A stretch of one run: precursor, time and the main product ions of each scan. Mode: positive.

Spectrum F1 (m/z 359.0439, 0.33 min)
mz,intensity
199.9907,13
204.0244,9
255.0327,7
257.0486,6
269.0485,47
281.0324,7
287.0592,15
301.0385,11
339.0382,23
359.0441,100

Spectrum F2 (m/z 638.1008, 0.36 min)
mz,intensity
132.0657,32
160.0605,100
247.0928,4
293.0979,79

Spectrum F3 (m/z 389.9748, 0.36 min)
mz,intensity
132.0034,22
146.0189,14
204.9407,14
253.0246,10
273.9622,25
279.0038,33
291.9729,64
301.9938,46
345.9836,100
389.9735,41

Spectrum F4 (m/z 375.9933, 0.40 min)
mz,intensity
149.0135,53
160.9510,38
171.9430,62
172.9509,28
185.9587,100
189.9531,33
214.9849,25
215.9929,80
229.0014,52
272.9904,55

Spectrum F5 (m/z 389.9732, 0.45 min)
mz,intensity
132.0034,22
146.0191,17
176.0660,19
204.9412,13
273.9624,27
279.0039,30
291.9729,61
301.9937,45
345.9837,100
389.9734,42

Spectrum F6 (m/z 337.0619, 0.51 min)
mz,intensity
132.0035,8
175.0452,5
203.0767,11
204.0245,24
217.0557,4
221.0873,5
247.0662,6
279.0564,15
317.0556,5
337.0617,100

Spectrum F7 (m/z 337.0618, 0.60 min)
mz,intensity
132.0035,9
175.0452,6
203.0766,13
204.0243,22
217.0548,5
221.0883,5
233.0512,5
279.0564,14
317.0587,7
337.0617,100

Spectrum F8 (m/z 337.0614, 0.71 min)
mz,intensity
132.0034,10
175.0456,5
203.0774,9
204.0243,19
215.0869,4
247.0664,6
267.0454,5
279.0559,15
317.0558,5
337.0617,100

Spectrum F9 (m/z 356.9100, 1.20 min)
mz,intensity
90.9773,100
220.9347,83
254.0112,4
288.9222,40

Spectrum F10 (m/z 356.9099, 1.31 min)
mz,intensity
90.9772,100
220.9346,85
288.9218,34

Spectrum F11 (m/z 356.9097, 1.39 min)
mz,intensity
90.9772,100
220.9347,82
288.9223,37

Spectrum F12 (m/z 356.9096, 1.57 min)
mz,intensity
90.9772,100
220.9346,80
288.9220,32

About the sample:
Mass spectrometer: Q Exactive
Preparation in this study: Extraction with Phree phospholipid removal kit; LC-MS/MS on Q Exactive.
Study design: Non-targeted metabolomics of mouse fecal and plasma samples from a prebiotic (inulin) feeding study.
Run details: run type: pooled QC
Data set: Plasma and Fecal Samples
Tags: metabolomics, plasma
Accession: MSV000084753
